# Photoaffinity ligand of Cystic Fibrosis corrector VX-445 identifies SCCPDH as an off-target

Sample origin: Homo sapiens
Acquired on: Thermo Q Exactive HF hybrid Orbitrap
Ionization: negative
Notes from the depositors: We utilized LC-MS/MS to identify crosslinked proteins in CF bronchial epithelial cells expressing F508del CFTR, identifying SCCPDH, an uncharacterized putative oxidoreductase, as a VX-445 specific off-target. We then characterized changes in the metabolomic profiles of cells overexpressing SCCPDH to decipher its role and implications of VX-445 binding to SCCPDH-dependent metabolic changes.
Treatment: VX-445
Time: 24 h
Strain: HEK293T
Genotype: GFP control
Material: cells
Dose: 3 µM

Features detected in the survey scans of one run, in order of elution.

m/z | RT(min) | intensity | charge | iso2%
531.010 | 2.64 | 2.5e4 | - | -
274.996 | 2.64 | 2.5e4 | - | -
385.010 | 2.65 | 3.0e4 | - | -
265.010 | 2.65 | 2.8e4 | - | -
449.023 | 2.65 | 2.7e4 | - | -
539.015 | 2.65 | 2.6e4 | - | -
406.996 | 2.65 | 2.4e4 | - | -
236.995 | 2.65 | 2.3e4 | - | -
603.029 | 2.65 | 2.2e4 | - | -
187.047 | 2.65 | 8.9e4 | - | -
383.015 | 2.65 | 4.4e4 | - | -
224.763 | 2.65 | 4.2e4 | - | -
189.040 | 2.65 | 3.5e4 | - | -
439.002 | 2.65 | 2.7e4 | - | -
467.034 | 2.65 | 2.4e4 | - | -
284.997 | 2.65 | 2.4e4 | - | -
415.021 | 2.66 | 3.4e4 | - | -
332.998 | 2.66 | 3.4e4 | - | -
262.995 | 2.66 | 2.3e4 | - | -
264.991 | 2.66 | 2.2e4 | - | -
511.022 | 2.66 | 2.2e4 | - | -
505.011 | 2.66 | 3.0e4 | - | -
597.019 | 2.66 | 2.8e4 | - | -
111.008 | 2.66 | 7.2e4 | - | -
298.996 | 2.66 | 2.5e4 | - | -
463.003 | 2.66 | 2.2e4 | - | -
559.041 | 2.66 | 2.2e4 | - | -
259.063 | 2.67 | 2.5e4 | - | -
461.006 | 2.67 | 2.3e4 | - | -
85.029 | 2.67 | 9.4e4 | - | -
317.007 | 2.67 | 3.0e4 | - | -
403.021 | 2.67 | 2.6e4 | - | -
222.765 | 2.68 | 6.9e4 | - | -
176.817 | 2.68 | 5.2e4 | - | -
399.010 | 2.68 | 3.9e4 | - | -
353.004 | 2.68 | 3.2e4 | - | -
224.995 | 2.68 | 2.6e4 | - | -
99.045 | 2.68 | 2.4e4 | - | -
833.520 | 2.68 | 4.6e4 | - | -
389.005 | 2.68 | 3.6e4 | - | -
417.000 | 2.68 | 3.2e4 | - | -
551.033 | 2.68 | 3.2e4 | - | -
335.014 | 2.68 | 2.7e4 | - | -
875.567 | 2.68 | 2.3e4 | - | -
555.029 | 2.68 | 2.2e4 | - | -
252.990 | 2.68 | 2.1e4 | - | -
187.036 | 2.69 | 3.3e4 | - | -
569.024 | 2.69 | 2.7e4 | - | -
397.011 | 2.69 | 2.3e4 | - | -
245.004 | 2.69 | 2.3e4 | - | -
541.013 | 2.69 | 2.1e4 | - | -
326.988 | 2.69 | 3.0e4 | - | -
238.995 | 2.69 | 2.8e4 | - | -
563.016 | 2.69 | 2.8e4 | - | -
491.016 | 2.69 | 2.1e4 | - | -
862.556 | 2.69 | 6.9e4 | - | -
509.024 | 2.69 | 2.1e4 | - | -
296.997 | 2.70 | 2.5e4 | - | -
447.009 | 2.70 | 2.3e4 | - | -
187.048 | 2.70 | 7.4e4 | - | -
489.000 | 2.70 | 2.3e4 | - | -
433.048 | 2.70 | 2.3e4 | - | -
371.015 | 2.71 | 3.0e4 | - | -
533.042 | 2.71 | 2.5e4 | - | -
567.028 | 2.71 | 2.2e4 | - | -
595.023 | 2.71 | 2.3e4 | - | -
283.021 | 2.71 | 2.3e4 | - | -
889.583 | 2.72 | 3.3e4 | - | -
549.018 | 2.72 | 2.3e4 | - | -
485.005 | 2.72 | 2.3e4 | - | -
861.552 | 2.72 | 1.4e5 | - | -
182.987 | 2.72 | 2.5e4 | - | -
485.025 | 2.72 | 2.1e4 | - | -
487.020 | 2.73 | 4.4e4 | - | -
221.004 | 2.73 | 2.4e4 | - | -
178.815 | 2.73 | 6.6e4 | - | -
206.789 | 2.73 | 2.7e4 | - | -
255.006 | 2.73 | 2.2e4 | - | -
413.025 | 2.73 | 2.2e4 | - | -
463.022 | 2.74 | 3.2e4 | - | -
331.002 | 2.74 | 2.9e4 | - | -
807.505 | 2.74 | 2.3e4 | - | -
370.995 | 2.74 | 2.7e4 | - | -
561.037 | 2.74 | 2.2e4 | - | -
537.018 | 2.75 | 2.6e4 | - | -
266.990 | 2.75 | 2.4e4 | - | -
531.027 | 2.75 | 2.3e4 | - | -
864.571 | 2.76 | 6.5e4 | 1 | -
533.006 | 2.76 | 2.3e4 | - | -
836.540 | 2.76 | 6.0e4 | - | -
539.035 | 2.77 | 2.4e4 | - | -
511.003 | 2.77 | 2.2e4 | - | -
242.064 | 2.77 | 3.6e4 | - | -
299.016 | 2.77 | 2.6e4 | - | -
495.028 | 2.78 | 2.8e4 | - | -
445.012 | 2.78 | 2.3e4 | - | -
212.997 | 2.78 | 2.2e4 | - | -
863.568 | 2.78 | 1.3e5 | - | -
828.565 | 2.78 | 2.8e4 | - | -
187.048 | 2.78 | 2.7e4 | - | -
381.019 | 2.78 | 2.6e4 | - | -
322.994 | 2.78 | 2.2e4 | - | -
835.537 | 2.79 | 1.2e5 | - | -
88.040 | 2.79 | 1.8e5 | - | -
190.060 | 2.79 | 3.6e4 | - | -
397.011 | 2.79 | 2.2e4 | - | -
106.040 | 2.80 | 1.2e5 | - | -
140.985 | 2.81 | 3.3e4 | - | -
421.012 | 2.81 | 2.7e4 | - | -
94.995 | 2.81 | 4.8e4 | - | -
205.009 | 2.81 | 2.6e4 | - | -
186.922 | 2.81 | 2.3e4 | - | -
188.061 | 2.82 | 1.3e5 | - | -
187.048 | 2.83 | 2.2e4 | - | -
380.999 | 2.84 | 2.5e4 | - | -
334.998 | 2.84 | 2.3e4 | - | -
197.807 | 2.84 | 2.6e4 | - | -
132.867 | 2.85 | 1.3e5 | - | -
162.838 | 2.88 | 2.0e5 | - | -
217.012 | 2.89 | 2.2e4 | - | -
178.920 | 2.90 | 7.1e4 | - | -
132.867 | 2.91 | 1.8e5 | - | -
115.020 | 2.91 | 1.1e5 | - | -
189.858 | 2.92 | 4.7e4 | - | -
141.867 | 2.92 | 2.7e4 | - | -
106.040 | 2.93 | 6.1e4 | - | -
180.917 | 2.95 | 2.6e4 | - | -
162.022 | 2.97 | 4.0e4 | - | -
313.052 | 2.97 | 4.0e4 | - | -
212.998 | 2.98 | 2.1e4 | - | -
189.033 | 2.98 | 2.4e4 | - | -
164.835 | 3.00 | 7.3e4 | - | -
106.041 | 3.01 | 7.5e4 | - | -
265.083 | 3.01 | 6.5e4 | 1 | -
187.860 | 3.03 | 6.9e4 | - | -
146.965 | 3.04 | 2.7e4 | - | -
160.061 | 3.04 | 1.4e5 | - | -
106.041 | 3.05 | 1.2e5 | - | -
146.982 | 3.05 | 4.0e4 | - | -
174.001 | 3.05 | 4.8e4 | - | -
162.839 | 3.08 | 2.1e5 | - | -
106.040 | 3.08 | 4.7e4 | - | -
281.036 | 3.13 | 3.7e4 | - | -
106.041 | 3.13 | 8.6e4 | - | -
333.094 | 3.14 | 1.4e5 | - | -
279.039 | 3.15 | 9.8e4 | - | -
243.062 | 3.16 | 1.1e5 | - | -
334.097 | 3.16 | 2.2e4 | - | -
106.041 | 3.17 | 6.4e4 | - | -
306.058 | 3.18 | 4.9e4 | - | -
357.125 | 3.18 | 3.1e4 | - | -
106.040 | 3.19 | 1.4e5 | - | -
289.068 | 3.19 | 3.3e4 | - | -
357.055 | 3.20 | 2.7e4 | - | -
116.035 | 3.22 | 2.2e4 | - | -
356.121 | 3.22 | 1.9e5 | - | -
162.041 | 3.23 | 2.6e4 | - | -
106.041 | 3.24 | 7.3e4 | - | -
304.063 | 3.25 | 4.0e4 | - | -
134.046 | 3.26 | 1.6e5 | - | -
313.098 | 3.26 | 3.6e4 | - | -
302.066 | 3.26 | 1.2e5 | - | -
175.024 | 3.27 | 3.0e4 | - | -
329.085 | 3.29 | 4.0e4 | - | -
331.078 | 3.30 | 3.0e4 | - | -
354.106 | 3.32 | 7.9e4 | 1 | -
88.012 | 3.32 | 3.4e4 | - | -
154.996 | 3.32 | 3.2e4 | - | -
199.022 | 3.33 | 1.1e5 | 1 | -
112.051 | 3.33 | 2.6e4 | - | -
201.088 | 3.35 | 2.8e4 | - | -
151.025 | 3.35 | 1.3e5 | - | -
197.006 | 3.36 | 6.0e4 | - | -
230.959 | 3.36 | 2.4e4 | - | -
106.040 | 3.36 | 4.1e4 | - | -
106.041 | 3.39 | 4.9e4 | - | -
200.986 | 3.39 | 3.0e4 | - | -
262.091 | 3.39 | 2.2e4 | - | -
261.088 | 3.41 | 2.1e5 | - | -
171.946 | 3.41 | 4.1e4 | - | -
106.040 | 3.47 | 5.9e4 | - | -
75.009 | 3.52 | 6.2e4 | - | -
157.036 | 3.59 | 1.5e5 | - | -
106.041 | 3.62 | 4.0e4 | - | -
173.045 | 3.67 | 7.0e4 | - | -
106.040 | 3.74 | 7.3e4 | - | -
307.112 | 3.75 | 3.3e4 | - | -
142.050 | 3.78 | 4.3e4 | - | -
106.040 | 3.80 | 8.9e4 | - | -
224.999 | 3.83 | 3.6e4 | - | -
201.038 | 3.85 | 1.7e5 | 1 | -
194.103 | 3.85 | 1.6e5 | - | -
157.011 | 3.86 | 1.5e5 | - | -
245.114 | 3.86 | 2.8e4 | - | -
174.001 | 3.88 | 1.0e5 | - | -
188.998 | 3.88 | 3.9e4 | - | -
212.997 | 3.88 | 2.3e4 | - | -
192.928 | 3.89 | 3.3e4 | - | -
84.009 | 3.89 | 2.2e4 | - | -
94.981 | 3.89 | 8.5e4 | - | -
